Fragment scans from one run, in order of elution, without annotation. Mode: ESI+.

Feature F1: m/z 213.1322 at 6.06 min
132.9576:100 142.9548:50 114.9473:48 211.0977:29 150.9659:21 140.9555:20 191.9720:20 131.9508:19 198.1236:14 149.9612:13 172.1034:12 170.0674:12 183.0899:12 154.9021:12

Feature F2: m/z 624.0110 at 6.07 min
622.0276:100 540.0040:14 477.9858:8 331.9504:4 455.9862:4 558.0126:4 413.9707:3 393.9731:3 475.9977:3 415.9736:3 352.9394:2 351.9548:2 541.0046:2 269.9408:2

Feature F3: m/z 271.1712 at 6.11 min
173.1078:100 172.0993:25 171.0921:24 158.0835:17 211.1204:17 212.0896:17 185.9286:15 168.9263:15 199.0850:14 107.0614:12 167.0590:11 159.0965:11 147.9722:10 165.0219:10

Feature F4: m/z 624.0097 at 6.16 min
622.0278:100 540.0045:15 477.9915:7 455.9858:4 558.0135:4 415.9723:3 413.9764:3 475.9990:3 351.9599:3 457.9781:2 391.9810:2 541.0046:2 393.9734:2 395.9670:2

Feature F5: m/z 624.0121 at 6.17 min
622.0284:100 540.0036:12 558.0157:6 477.9897:5 393.9720:4 475.9906:4 291.9420:3 331.9541:2 455.9905:2 351.9657:2 413.9761:2 415.9758:2 541.0038:2 354.9613:2

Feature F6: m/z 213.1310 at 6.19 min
132.9577:100 211.1006:42 142.9525:34 114.9469:28 107.0615:22 150.9697:22 173.9626:21 198.1098:21 129.0468:16 149.9684:16 100.9554:15 196.1150:15 184.0824:14 135.0150:14

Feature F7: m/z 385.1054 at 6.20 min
309.0827:100 175.1199:82 188.0824:74 327.1082:74 119.0604:71 184.0462:71 234.0787:71 237.0423:69 295.1130:66 225.0134:65 227.0255:65 339.1181:65 204.9840:64 211.0337:64

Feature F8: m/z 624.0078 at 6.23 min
622.0281:100 540.0035:15 477.9906:7 558.0150:6 393.9747:5 541.0030:3 415.9690:2 455.9932:2 290.0092:2 311.9373:1 475.9879:1 168.0046:1 433.9757:1 395.9649:1

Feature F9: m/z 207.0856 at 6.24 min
130.0368:100 178.0314:66 171.0878:63 179.0766:59 71.0738:55 145.0746:54 164.0322:53 200.0008:53 192.0660:51 164.9989:49 128.1650:48 133.0861:48 169.0518:47 49.9480:46

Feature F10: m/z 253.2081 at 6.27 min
141.0914:100 127.0754:20 113.0583:19 132.9591:11 135.1178:10 153.1242:9 169.1294:9 109.0980:8 142.0948:8 107.0845:7 110.0763:7 142.9523:6 197.1553:6 123.0865:6

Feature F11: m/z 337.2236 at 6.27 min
256.9663:100 197.0855:87 125.9927:57 98.9751:52 127.0349:52 294.9114:51 88.8811:50 219.0545:50 159.1258:48 215.0943:48 128.0412:47 327.1086:47 147.0881:46 249.0515:46

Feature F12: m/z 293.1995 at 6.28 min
247.1042:100 147.0889:90 228.1006:90 175.0661:73 246.1134:61 291.1567:54 141.0221:53 201.0822:51 139.0426:48 227.9443:48 163.0353:47 154.0767:46 201.9743:44 259.0961:44

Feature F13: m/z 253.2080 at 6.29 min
141.0922:100 127.0752:34 113.0589:28 135.1163:28 153.0873:25 197.1544:18 132.9579:15 169.1202:13 173.9616:12 191.9685:12 209.1887:12 97.0626:10 142.0956:10 167.1055:9

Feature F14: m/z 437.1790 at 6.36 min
363.1319:100 355.1482:98 208.0557:97 417.2984:94 314.8776:89 340.8335:89 119.0961:87 333.0840:87 123.0655:84 303.1203:84 373.0416:84 230.0735:79 412.4666:79 135.0894:77

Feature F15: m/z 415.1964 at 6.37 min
119.0866:100 328.9522:22 111.0485:19 140.9997:18 145.0857:18 192.9293:18 261.1772:17 237.0113:17 326.1127:17 135.0755:16 173.0647:16 107.0879:16 121.0289:16 254.9702:15

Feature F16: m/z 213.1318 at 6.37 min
142.9549:100 114.9442:79 132.9588:63 211.0968:54 150.9675:48 191.9702:32 120.0755:28 123.1074:28 131.9453:28 116.9229:25 149.9638:24 197.1055:23 122.0967:23 151.9707:22

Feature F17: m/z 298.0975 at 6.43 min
271.0944:100 156.8933:70 248.0948:70 289.0979:70 182.0414:59 146.0622:56 216.9097:55 257.1573:54 256.9677:53 117.0648:52 243.0559:52 121.0311:51 216.9416:50 223.1257:50

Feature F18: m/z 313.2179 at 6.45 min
229.1749:100 213.1414:82 187.1316:73 131.0651:54 215.0348:54 185.1053:52 125.0368:51 229.1063:51 119.0615:50 116.9896:50 211.9867:50 98.9776:47 180.9993:47 215.1136:47

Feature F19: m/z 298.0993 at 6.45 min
256.9627:100 179.0979:98 185.1186:72 149.0553:62 163.0478:61 253.0497:59 271.1007:57 173.9842:55 219.1279:55 289.0948:55 277.1059:54 181.0344:53 233.0603:53 255.0592:53

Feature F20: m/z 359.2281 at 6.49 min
256.9644:100 253.1831:62 274.9820:61 183.0925:58 245.0822:54 316.0298:54 240.0340:53 146.0987:52 357.1054:51 224.9987:49 265.1252:49 228.0845:46 341.2567:46 145.1031:46

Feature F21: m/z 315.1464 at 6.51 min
256.9608:100 173.1040:83 213.0073:81 233.0819:81 297.3047:80 313.2308:80 175.1195:77 209.1073:77 277.0997:77 205.0524:75 275.1534:75 231.0462:74 160.0227:72 304.1070:72

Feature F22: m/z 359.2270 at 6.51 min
256.9662:100 133.0785:83 239.0134:64 292.9852:55 134.0785:44 147.0569:43 186.8844:43 179.0651:42 98.9770:41 287.1430:41 329.1982:41 56.9347:41 112.0043:41 157.9940:41

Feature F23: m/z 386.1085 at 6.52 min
315.2841:100 267.1603:75 250.1230:65 135.1167:59 300.1046:57 249.0674:56 325.9123:56 309.0863:55 309.9609:54 243.0006:53 271.0881:52 200.0431:51 325.0584:51 345.1911:51

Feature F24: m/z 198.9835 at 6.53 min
98.9749:100 153.0493:17 143.0668:17 126.9635:15 161.0888:15 105.0709:14 128.9657:14 100.9535:14 177.9779:14 118.0657:13 172.0934:13 197.0731:13 145.0783:12 149.0606:12

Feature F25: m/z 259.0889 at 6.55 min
129.0441:100 232.0894:45 98.9732:40 131.0605:25 104.0490:23 147.0558:21 143.9577:12 119.0552:10 200.9866:10 157.0631:10 169.0727:9 205.0760:9 132.9660:8 191.9785:8

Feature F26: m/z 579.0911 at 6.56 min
339.0319:100 341.0308:46 349.0296:38 340.0323:26 351.0233:18 351.0620:10 321.0218:8 352.0329:7 317.9950:7 245.0231:6 350.0322:6 323.0217:6 240.2559:6 483.7856:6

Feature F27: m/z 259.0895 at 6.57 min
129.0450:100 131.0606:54 232.0874:52 102.0319:22 104.0475:20 130.0400:18 233.0901:16 157.0626:14 98.9738:12 147.0542:12 142.0509:11 132.0632:8 156.0555:8 205.0843:8

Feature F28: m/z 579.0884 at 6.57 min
339.0302:100 341.0274:41 349.0291:34 351.0233:28 340.0334:22 321.0163:13 352.0241:10 323.0204:8 350.0203:7 479.9523:7 446.1434:6 342.0254:6 100.9554:6 411.8697:6

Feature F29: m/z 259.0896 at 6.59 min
129.0454:100 131.0595:67 157.0634:45 232.0880:42 130.0439:16 233.0895:16 104.0487:16 147.0529:15 98.9736:11 102.0323:10 132.9632:9 231.0806:9 132.0646:9 105.0483:8

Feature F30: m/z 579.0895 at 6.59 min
339.0301:100 349.0261:89 341.0252:56 321.0170:42 352.0180:34 340.0297:31 351.0284:30 350.0217:24 323.0121:22 342.0294:18 240.9681:17 579.0916:16 462.5174:15 240.9187:14

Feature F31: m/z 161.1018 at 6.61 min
132.0676:100 145.0751:28 146.0813:27 131.0599:23 119.0612:16 98.9670:9 147.0888:7 92.0511:6 144.0242:5 95.1079:5 104.0051:4 105.0493:4 130.0471:4 146.0263:4

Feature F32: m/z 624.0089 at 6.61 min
622.0274:100 540.0048:13 477.9868:5 558.0156:5 393.9694:4 455.9884:2 415.9636:2 333.9409:2 475.9987:2 541.0023:2 413.9811:2 457.9833:2 353.9537:2 329.9702:2

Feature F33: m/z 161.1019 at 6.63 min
132.0685:100 131.0600:59 133.0722:33 145.0766:28 146.0820:27 135.0796:7 121.0465:7 146.0455:7 66.9260:7 92.0473:7 117.9531:6 98.9775:6 134.0645:6 118.0568:6

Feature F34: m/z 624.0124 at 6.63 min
622.0266:100 540.0089:13 558.0157:5 477.9893:5 541.0162:4 393.9723:4 475.9922:3 455.9867:3 413.9741:3 415.9674:3 353.9637:2 352.9391:2 331.9533:2 351.9565:2

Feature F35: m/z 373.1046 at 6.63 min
346.0594:100 267.9406:90 242.9321:87 258.9742:87 317.1685:87 153.0587:85 308.9635:85 114.0592:84 129.9859:84 180.9780:82 223.1616:82 251.0513:82 282.9727:82 232.0626:80

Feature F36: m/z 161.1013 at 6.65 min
132.0682:100 131.0594:43 145.0761:39 119.0590:29 133.0715:21 146.0837:19 104.0477:10 146.1032:9 119.0781:8 132.0415:6 98.9770:5 94.9006:5 117.0564:5 128.0638:5

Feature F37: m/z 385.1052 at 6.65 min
227.0224:100 175.1192:58 278.9498:57 336.4136:56 169.8025:55 338.1520:55 254.0348:54 257.0803:54 119.0573:53 219.0517:53 256.9368:53 369.2571:53 129.9815:52 152.0249:52

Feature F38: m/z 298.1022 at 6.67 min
292.9511:100 294.0004:84 187.9325:75 184.0813:74 216.9142:73 208.0331:70 208.9905:70 147.0930:68 284.1450:66 145.0764:65 218.8839:65 259.0897:65 161.9377:64 214.0796:64

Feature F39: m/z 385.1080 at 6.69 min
283.0865:100 227.0236:88 213.0159:86 351.1461:86 133.0717:82 327.9254:79 228.9703:75 265.0586:75 125.9882:72 190.9898:72 61.9758:71 201.9939:71 356.1047:68 361.0451:67

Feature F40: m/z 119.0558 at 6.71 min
119.0586:100 92.0490:20 93.0526:11 92.0676:11 103.8470:10 67.9975:9 91.0388:9 99.1035:8 107.0702:7 46.8993:6 50.9339:6

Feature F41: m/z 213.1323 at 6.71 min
132.9578:100 114.9509:39 184.0918:31 196.1014:26 142.9535:26 211.1176:24 150.9675:23 111.9830:22 183.0908:22 191.9706:21 211.0949:20 148.9715:19 116.9236:19 198.1067:18

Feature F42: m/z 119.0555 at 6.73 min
119.0593:100 92.0463:18 92.0722:9 82.0541:9 91.0427:8 107.0656:7

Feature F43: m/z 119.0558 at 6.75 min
93.0519:100 92.0496:62 95.9692:47

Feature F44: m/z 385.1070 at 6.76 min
335.0511:100 294.0756:97 152.0201:80 250.9761:80 230.0167:77 360.2074:76 267.0109:72 120.9658:70 182.9876:69 283.9006:69 345.9158:69 213.9402:66 356.1841:66 227.0166:65

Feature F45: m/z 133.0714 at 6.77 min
92.0469:100 131.0599:51 118.0522:19 93.0548:18 129.9270:13 91.9062:13 117.0585:12 124.8346:12 130.0291:11 110.8538:11 104.0483:10 106.0649:10 108.1093:10 125.8990:10

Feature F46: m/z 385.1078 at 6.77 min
176.9954:100 244.1332:100 136.9280:95 179.0171:93 147.0929:91 140.9834:90 98.9690:86 229.0185:84 230.9977:84 206.0130:82 255.0530:82 244.9480:81 165.0039:79 266.0432:79

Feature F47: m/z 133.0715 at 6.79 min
92.0486:100 131.0599:42 118.0537:33 93.0576:19 104.0451:17 55.9916:12 117.0570:11 119.0570:11 120.8758:11 121.0201:11 76.9931:10 67.9368:10 121.1230:10 104.1207:9

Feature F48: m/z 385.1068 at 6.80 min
383.1225:100 319.1830:73 335.1449:73 123.9140:67 360.1158:67 185.0643:65 243.0714:65 300.0522:65 191.1523:62 263.1638:61 331.2210:60 254.9828:59 115.9593:58 226.0626:54

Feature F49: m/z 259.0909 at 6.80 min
98.9738:100 129.0499:66 246.8904:38 120.0398:36 232.0882:36 116.9906:35 158.9889:35 181.9046:35 186.1181:35 233.9276:35 218.0722:34 156.8983:33 168.8421:33 244.1670:33

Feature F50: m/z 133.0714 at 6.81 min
92.0478:100 118.0550:42 131.0590:40 104.0494:13 106.0634:13 112.9363:13 63.9387:12 92.9769:12 81.8794:12 92.0778:10

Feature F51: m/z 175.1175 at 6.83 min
132.0684:100 131.0604:34 145.0762:19 133.0717:10 146.0813:7 119.0599:6 98.9747:3 134.0836:2 104.0488:2 160.1036:2 173.1087:2 147.0924:2 159.0912:1 52.0299:1

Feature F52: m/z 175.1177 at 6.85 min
132.0685:100 131.0603:28 145.0765:13 133.0712:11 119.0598:7 159.0918:4 146.0820:4 104.0485:2 157.0738:2 173.1051:2 160.0994:2 92.0444:1 147.0915:1 98.9758:1

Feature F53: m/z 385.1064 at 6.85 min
383.2769:100 144.0768:28 340.2614:28 215.0262:27 233.0695:27 177.1700:26 235.1233:24 271.0387:24 361.1019:24 257.0514:23 320.8733:22 164.9324:21 171.9052:21 225.7984:21

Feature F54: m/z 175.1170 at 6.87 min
132.0682:100 131.0605:31 145.0754:21 133.0720:10 119.0583:8 146.0823:7 104.0482:2 134.0718:2 159.0902:2 120.0671:2 147.0884:1 98.9724:1 74.0004:1 103.0259:1

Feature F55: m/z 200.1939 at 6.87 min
98.9724:100 145.0754:31 116.9870:20 167.0948:17 138.0728:16 100.0302:15 101.0212:15 156.8859:15 173.1066:14 165.0907:14 186.0776:14 182.0964:13 187.0663:13 105.0665:13

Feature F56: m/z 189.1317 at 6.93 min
132.0671:100 159.0939:53 145.0790:35 119.0579:25 131.0586:24 141.0163:19 132.9569:18 104.0498:14 157.0714:14 148.9704:13 175.0666:13 117.0434:13 171.0974:12 172.1138:12

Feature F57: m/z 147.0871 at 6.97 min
132.0685:100 131.0609:50 119.0602:11 133.0712:8 104.0483:3 92.0478:2 120.0633:1 134.0764:1

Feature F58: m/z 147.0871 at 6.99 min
132.0685:100 131.0601:38 119.0597:10 133.0712:9 104.0482:3 92.0481:1

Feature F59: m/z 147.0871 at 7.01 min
132.0682:100 131.0604:41 119.0602:11 133.0706:9 104.0488:3 120.0608:1 92.0510:1

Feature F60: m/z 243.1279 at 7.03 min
98.9743:100 185.1107:18 122.9025:14 185.1567:14 131.9546:13 195.0151:13 119.0620:13 181.0290:13 182.0364:13 241.0948:13 132.0415:12 191.1026:12 140.9881:12 202.1382:12

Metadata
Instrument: impact
Extract: aerosol headspace collection
Method: injection 10 uL
Material: sea spray aerosol
Project: CAICE CARB C18 Aerosol Headspace Samples Maxis Impact LCMS Runs
